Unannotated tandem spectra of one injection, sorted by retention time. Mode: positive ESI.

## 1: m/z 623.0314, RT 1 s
- 269.922 (41)
- 289.929 (61)
- 329.948 (39)
- 331.943 (98)
- 333.939 (41)
- 351.951 (79)
- 353.948 (38)
- 373.955 (38)
- 393.963 (211)
- 395.959 (40)
- 413.969 (130)
- 415.966 (119)
- 455.982 (189)
- 457.977 (63)
- 475.989 (186)
- 477.985 (342)
- 478.985 (44)
- 540.004 (870)
- 541.007 (85)
- 558.015 (298)
- 623.031 (1000)

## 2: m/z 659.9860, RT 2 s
- 301.159 (49)
- 327.224 (139)
- 327.736 (53)
- 329.126 (47)
- 339.183 (243)
- 341.199 (1000)
- 342.198 (296)
- 343.181 (214)
- 343.213 (348)
- 345.147 (63)
- 345.230 (91)
- 353.199 (84)
- 355.184 (146)
- 357.163 (58)
- 357.197 (103)
- 358.212 (50)
- 417.195 (47)
- 602.025 (92)
- 622.049 (72)

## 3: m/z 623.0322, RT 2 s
- 269.922 (43)
- 289.930 (58)
- 329.948 (37)
- 331.942 (92)
- 351.950 (78)
- 353.947 (39)
- 393.964 (204)
- 395.961 (37)
- 413.971 (132)
- 415.967 (120)
- 455.982 (170)
- 457.979 (50)
- 475.989 (192)
- 477.985 (337)
- 478.982 (40)
- 540.004 (887)
- 541.006 (103)
- 558.015 (302)
- 559.017 (36)
- 623.032 (1000)

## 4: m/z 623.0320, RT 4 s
- 289.929 (42)
- 331.943 (91)
- 351.948 (74)
- 353.947 (38)
- 393.964 (167)
- 413.971 (119)
- 415.966 (101)
- 455.983 (147)
- 457.979 (51)
- 475.989 (163)
- 477.985 (287)
- 540.005 (808)
- 541.007 (96)
- 558.015 (264)
- 623.032 (1000)

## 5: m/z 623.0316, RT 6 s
- 269.923 (36)
- 289.930 (53)
- 331.943 (100)
- 351.951 (73)
- 393.963 (174)
- 395.960 (36)
- 413.972 (111)
- 415.965 (107)
- 455.982 (160)
- 457.980 (47)
- 475.990 (185)
- 477.985 (311)
- 540.003 (810)
- 541.006 (88)
- 558.015 (249)
- 623.031 (1000)

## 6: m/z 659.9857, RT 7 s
- 326.206 (47)
- 327.184 (120)
- 327.220 (58)
- 339.184 (291)
- 340.184 (84)
- 341.199 (1000)
- 342.202 (325)
- 343.181 (73)
- 343.216 (480)
- 344.199 (112)
- 345.160 (69)
- 355.186 (78)
- 356.170 (65)
- 357.193 (235)
- 358.194 (65)
- 602.018 (139)
- 622.021 (71)

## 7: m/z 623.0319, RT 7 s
- 269.923 (39)
- 289.930 (56)
- 290.915 (37)
- 291.926 (37)
- 329.947 (41)
- 331.943 (107)
- 351.951 (72)
- 352.935 (36)
- 353.947 (42)
- 373.956 (46)
- 393.963 (195)
- 413.970 (129)
- 415.966 (120)
- 455.982 (180)
- 457.980 (61)
- 475.990 (189)
- 477.985 (317)
- 540.004 (840)
- 541.005 (92)
- 558.014 (305)
- 559.020 (41)
- 623.031 (1000)

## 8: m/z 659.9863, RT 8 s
- 314.136 (39)
- 337.158 (39)
- 339.185 (232)
- 340.186 (40)
- 341.154 (38)
- 341.197 (1000)
- 342.203 (234)
- 343.174 (114)
- 343.213 (237)
- 344.213 (53)
- 346.239 (38)
- 355.177 (187)
- 357.196 (122)
- 358.207 (44)
- 544.857 (37)
- 583.103 (38)
- 602.027 (124)
- 622.031 (51)

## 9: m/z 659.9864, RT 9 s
- 327.218 (148)
- 339.183 (361)
- 340.186 (172)
- 341.197 (1000)
- 342.204 (308)
- 343.212 (254)
- 344.174 (83)
- 345.199 (55)
- 347.181 (66)
- 353.202 (56)
- 355.175 (69)
- 355.215 (108)
- 357.193 (102)
- 358.205 (76)
- 359.205 (126)
- 602.020 (73)
- 622.027 (99)
- 623.033 (49)

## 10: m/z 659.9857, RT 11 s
- 327.217 (49)
- 339.180 (242)
- 340.187 (215)
- 341.200 (1000)
- 342.201 (241)
- 343.179 (196)
- 343.213 (200)
- 344.220 (71)
- 345.195 (66)
- 346.202 (49)
- 346.232 (50)
- 353.203 (92)
- 355.179 (174)
- 356.158 (41)
- 357.189 (95)
- 454.856 (57)
- 602.023 (158)
- 622.023 (151)

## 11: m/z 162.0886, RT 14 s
- 58.028 (14)
- 60.043 (11)
- 60.990 (16)
- 70.976 (10)
- 84.994 (21)
- 98.065 (7)
- 102.060 (230)
- 103.008 (38)
- 103.062 (11)
- 114.062 (5)
- 115.031 (8)
- 116.078 (10)
- 128.078 (11)
- 130.058 (12)
- 146.056 (6)
- 160.073 (23)
- 160.112 (5)
- 162.088 (1000)

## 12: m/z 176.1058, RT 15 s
- 71.013 (26)
- 71.024 (27)
- 75.008 (21)
- 82.031 (54)
- 83.037 (51)
- 84.045 (31)
- 84.993 (126)
- 87.011 (25)
- 87.034 (29)
- 88.990 (42)
- 97.055 (25)
- 98.064 (102)
- 112.082 (31)
- 114.061 (385)
- 115.065 (42)
- 116.077 (27)
- 117.025 (33)
- 119.962 (22)
- 126.026 (26)
- 127.035 (87)
- 128.080 (126)
- 129.082 (26)
- 142.060 (94)
- 144.041 (28)
- 174.090 (1000)
- 176.105 (286)

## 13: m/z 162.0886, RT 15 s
- 58.028 (19)
- 60.042 (8)
- 60.989 (25)
- 70.027 (10)
- 70.975 (8)
- 71.034 (7)
- 83.037 (7)
- 84.993 (13)
- 85.051 (6)
- 88.042 (7)
- 102.024 (5)
- 102.060 (220)
- 103.007 (27)
- 103.063 (18)
- 116.078 (14)
- 130.060 (16)
- 146.056 (7)
- 160.073 (45)
- 162.089 (1000)

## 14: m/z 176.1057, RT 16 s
- 71.022 (23)
- 75.008 (27)
- 82.030 (49)
- 83.038 (43)
- 84.047 (38)
- 84.994 (203)
- 87.008 (21)
- 87.034 (32)
- 88.990 (40)
- 98.063 (53)
- 102.058 (25)
- 114.061 (329)
- 115.064 (35)
- 116.077 (32)
- 117.027 (20)
- 126.029 (54)
- 127.034 (69)
- 128.078 (137)
- 142.061 (91)
- 174.090 (1000)
- 176.106 (278)

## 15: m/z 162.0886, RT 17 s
- 58.027 (11)
- 59.030 (8)
- 60.042 (7)
- 60.990 (34)
- 70.978 (7)
- 74.058 (7)
- 82.978 (8)
- 83.041 (7)
- 84.044 (15)
- 84.994 (15)
- 85.055 (9)
- 88.042 (10)
- 89.908 (6)
- 98.061 (13)
- 100.003 (7)
- 101.028 (8)
- 102.060 (178)
- 103.008 (63)
- 103.062 (10)
- 114.060 (12)
- 114.982 (6)
- 115.032 (12)
- 116.075 (24)
- 128.081 (10)
- 130.059 (19)
- 160.073 (19)
- 162.088 (1000)

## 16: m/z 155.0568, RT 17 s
- 68.012 (26)
- 95.028 (208)
- 96.031 (21)
- 109.045 (1000)
- 110.053 (684)
- 111.059 (78)
- 137.044 (103)
- 155.057 (453)

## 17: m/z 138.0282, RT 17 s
- 65.001 (73)
- 77.998 (257)
- 79.006 (90)
- 80.013 (16)
- 82.004 (18)
- 92.016 (446)
- 93.024 (158)
- 94.008 (21)
- 94.032 (654)
- 95.035 (36)
- 96.011 (155)
- 97.016 (14)
- 110.004 (80)
- 110.029 (162)
- 111.035 (20)
- 119.006 (61)
- 120.006 (15)
- 124.013 (18)
- 136.012 (42)
- 138.028 (1000)

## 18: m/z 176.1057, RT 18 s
- 71.023 (51)
- 72.045 (38)
- 82.031 (28)
- 83.037 (63)
- 84.994 (107)
- 86.028 (32)
- 87.010 (91)
- 96.024 (28)
- 98.028 (49)
- 98.062 (143)
- 105.037 (38)
- 107.040 (52)
- 108.051 (38)
- 114.061 (308)
- 117.026 (43)
- 119.033 (29)
- 125.044 (54)
- 127.035 (70)
- 128.081 (125)
- 129.051 (49)
- 129.078 (31)
- 131.040 (49)
- 132.051 (36)
- 133.898 (54)
- 135.063 (94)
- 137.078 (38)
- 142.063 (57)
- 145.056 (40)
- 149.082 (35)
- 152.124 (29)
- 158.058 (43)
- 160.051 (31)
- 161.085 (41)
- 168.972 (37)
- 174.089 (1000)
- 176.104 (270)

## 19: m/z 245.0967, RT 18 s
- 84.994 (61)
- 109.994 (77)
- 110.031 (60)
- 113.005 (36)
- 118.093 (39)
- 122.032 (34)
- 127.022 (185)
- 136.038 (58)
- 137.044 (308)
- 138.029 (68)
- 138.051 (77)
- 139.035 (38)
- 141.037 (47)
- 150.053 (239)
- 151.062 (82)
- 153.039 (79)
- 155.032 (55)
- 155.058 (108)
- 163.064 (74)
- 166.048 (38)
- 167.052 (47)
- 168.043 (44)
- 168.067 (76)
- 170.056 (35)
- 183.055 (43)
- 184.062 (299)
- 185.072 (37)
- 186.079 (1000)
- 187.082 (99)
- 199.054 (65)
- 199.090 (44)
- 209.073 (159)
- 212.148 (82)
- 214.165 (69)
- 230.071 (300)
- 245.097 (537)

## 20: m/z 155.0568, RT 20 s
- 68.012 (25)
- 95.027 (204)
- 96.012 (28)
- 96.032 (20)
- 109.045 (1000)
- 110.053 (590)
- 111.060 (97)
- 137.044 (99)
- 155.056 (448)

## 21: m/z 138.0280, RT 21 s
- 65.001 (49)
- 77.998 (196)
- 79.005 (81)
- 92.016 (500)
- 93.002 (35)
- 93.023 (285)
- 94.032 (574)
- 95.035 (79)
- 96.013 (124)
- 97.041 (28)
- 110.004 (38)
- 110.029 (146)
- 121.059 (28)
- 125.020 (25)
- 136.012 (53)
- 138.029 (1000)

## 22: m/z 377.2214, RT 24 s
- 93.036 (24)
- 105.038 (53)
- 107.055 (27)
- 109.033 (29)
- 115.932 (30)
- 120.054 (21)
- 133.074 (30)
- 135.057 (22)
- 145.075 (33)
- 147.053 (29)
- 148.985 (23)
- 149.069 (42)
- 159.092 (41)
- 161.070 (23)
- 163.051 (28)
- 165.071 (31)
- 170.094 (28)
- 173.110 (19)
- 174.076 (24)
- 183.090 (19)
- 186.110 (27)
- 194.133 (30)
- 203.091 (24)
- 204.121 (42)
- 211.129 (20)
- 225.150 (19)
- 255.122 (26)
- 269.081 (20)
- 277.126 (26)
- 317.159 (69)
- 331.169 (22)
- 339.184 (31)
- 357.194 (39)
- 359.208 (35)
- 375.206 (389)
- 377.221 (1000)

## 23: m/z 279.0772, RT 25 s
- 92.016 (260)
- 93.022 (22)
- 95.027 (35)
- 107.029 (33)
- 108.014 (569)
- 109.017 (29)
- 110.029 (27)
- 122.043 (84)
- 123.050 (27)
- 124.058 (1000)
- 125.043 (27)
- 125.060 (46)
- 155.987 (475)
- 156.989 (26)
- 186.011 (321)
- 187.014 (27)
- 204.024 (484)
- 213.095 (214)
- 279.076 (125)

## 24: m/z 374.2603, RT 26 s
- 95.040 (337)
- 97.031 (698)
- 105.038 (388)
- 119.055 (360)
- 121.070 (442)
- 133.075 (961)
- 135.051 (430)
- 138.027 (457)
- 143.060 (748)
- 145.077 (395)
- 147.055 (391)
- 148.989 (395)
- 159.092 (756)
- 162.103 (341)
- 163.052 (364)
- 185.111 (341)
- 195.095 (453)
- 199.091 (329)
- 215.081 (415)
- 215.123 (372)
- 247.918 (690)
- 259.059 (329)
- 288.972 (353)
- 290.971 (353)
- 297.977 (477)
- 311.936 (419)
- 313.940 (465)
- 317.164 (1000)
- 358.267 (380)
- 372.264 (531)

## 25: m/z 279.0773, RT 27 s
- 65.001 (37)
- 92.016 (335)
- 93.022 (38)
- 95.027 (58)
- 107.030 (23)
- 108.014 (624)
- 109.017 (40)
- 110.030 (37)
- 122.043 (92)
- 123.050 (25)
- 124.058 (1000)
- 125.044 (22)
- 125.061 (63)
- 155.987 (404)
- 186.011 (319)
- 204.024 (465)
- 205.026 (39)
- 213.095 (198)
- 214.098 (20)
- 279.077 (95)

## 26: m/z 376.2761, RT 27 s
- 91.021 (520)
- 93.037 (715)
- 95.012 (305)
- 95.049 (366)
- 105.039 (308)
- 107.054 (359)
- 119.059 (414)
- 121.073 (575)
- 130.973 (592)
- 133.075 (949)
- 135.089 (322)
- 143.061 (431)
- 145.075 (1000)
- 147.056 (438)
- 147.089 (349)
- 148.988 (373)
- 151.049 (363)
- 158.088 (288)
- 159.053 (301)
- 159.093 (555)
- 161.073 (377)
- 171.093 (510)
- 175.092 (353)
- 179.055 (319)
- 195.095 (294)
- 223.128 (305)
- 227.162 (349)
- 277.128 (319)
- 298.201 (312)
- 299.152 (390)
- 317.162 (466)
- 329.165 (301)
- 331.189 (288)
- 339.183 (681)
- 357.193 (308)
- 359.217 (390)

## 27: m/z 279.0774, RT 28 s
- 65.000 (29)
- 80.014 (22)
- 91.020 (28)
- 92.016 (365)
- 93.019 (28)
- 95.026 (62)
- 105.038 (41)
- 107.030 (43)
- 107.054 (39)
- 108.014 (714)
- 109.017 (56)
- 110.031 (41)
- 121.070 (25)
- 122.042 (79)
- 123.051 (64)
- 124.059 (1000)
- 125.041 (44)
- 125.061 (51)
- 131.057 (26)
- 147.091 (29)
- 148.999 (25)
- 149.072 (25)
- 155.986 (454)
- 156.990 (36)
- 157.984 (26)
- 159.093 (21)
- 186.011 (318)
- 204.024 (572)
- 205.025 (43)
- 213.094 (212)
- 214.097 (43)
- 279.079 (76)

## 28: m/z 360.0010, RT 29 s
- 84.927 (420)
- 105.040 (424)
- 107.018 (434)
- 109.034 (1000)
- 109.069 (462)
- 119.056 (608)
- 121.034 (387)
- 121.074 (665)
- 131.058 (424)
- 133.072 (853)
- 147.095 (707)
- 149.070 (481)
- 151.090 (439)
- 159.092 (882)
- 161.076 (429)
- 163.052 (448)
- 165.070 (674)
- 169.078 (410)
- 175.091 (368)
- 177.069 (373)
- 181.064 (528)
- 183.098 (519)
- 185.112 (792)
- 196.100 (519)
- 199.129 (556)
- 205.108 (481)
- 211.048 (406)
- 213.147 (830)
- 225.149 (410)
- 227.160 (476)
- 253.181 (825)
- 272.202 (457)
- 281.177 (453)
- 311.816 (392)
- 344.244 (632)
- 358.194 (721)

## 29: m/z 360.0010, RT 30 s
- 93.038 (260)
- 95.052 (535)
- 105.038 (496)
- 107.053 (562)
- 109.035 (468)
- 119.056 (272)
- 133.072 (743)
- 143.062 (281)
- 145.074 (619)
- 146.078 (387)
- 147.093 (275)
- 159.093 (610)
- 165.068 (260)
- 169.080 (251)
- 173.073 (269)
- 173.111 (526)
- 175.091 (293)
- 181.079 (242)
- 183.095 (369)
- 187.089 (326)
- 197.110 (305)
- 201.077 (338)
- 209.114 (290)
- 211.129 (432)
- 225.144 (490)
- 253.178 (453)
- 268.931 (260)
- 283.193 (405)
- 299.190 (510)
- 301.166 (266)
- 317.171 (251)
- 326.238 (653)
- 339.009 (260)
- 343.145 (251)
- 357.190 (1000)
- 358.197 (801)

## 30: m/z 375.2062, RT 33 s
- 93.037 (16)
- 95.051 (18)
- 105.040 (21)
- 107.054 (23)
- 109.071 (20)
- 130.975 (16)
- 133.073 (15)
- 145.075 (18)
- 147.056 (16)
- 148.987 (19)
- 151.054 (17)
- 157.080 (25)
- 159.095 (30)
- 161.071 (11)
- 161.106 (21)
- 169.079 (13)
- 189.105 (17)
- 191.089 (14)
- 209.112 (13)
- 210.119 (13)
- 229.104 (12)
- 246.021 (15)
- 247.922 (13)
- 256.140 (14)
- 258.144 (12)
- 317.164 (99)
- 331.172 (22)
- 333.194 (19)
- 345.195 (12)
- 355.172 (25)
- 357.197 (38)
- 358.197 (14)
- 358.261 (17)
- 359.170 (15)
- 373.194 (60)
- 375.205 (1000)

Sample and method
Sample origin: Sarcophyton trocheliophorum
Mass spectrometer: maXis
Preparation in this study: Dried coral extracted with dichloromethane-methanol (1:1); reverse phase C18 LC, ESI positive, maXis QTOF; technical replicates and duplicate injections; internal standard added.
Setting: West Channel
Extract: dichloromethane-methanol (1:1)
Latitude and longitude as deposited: 7.54 N, 134.47 E
Material: soft coral crude extract
Method: C18 reverse phase, ESI positive, maXis
Data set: Sarcophyton coral samples from Palau
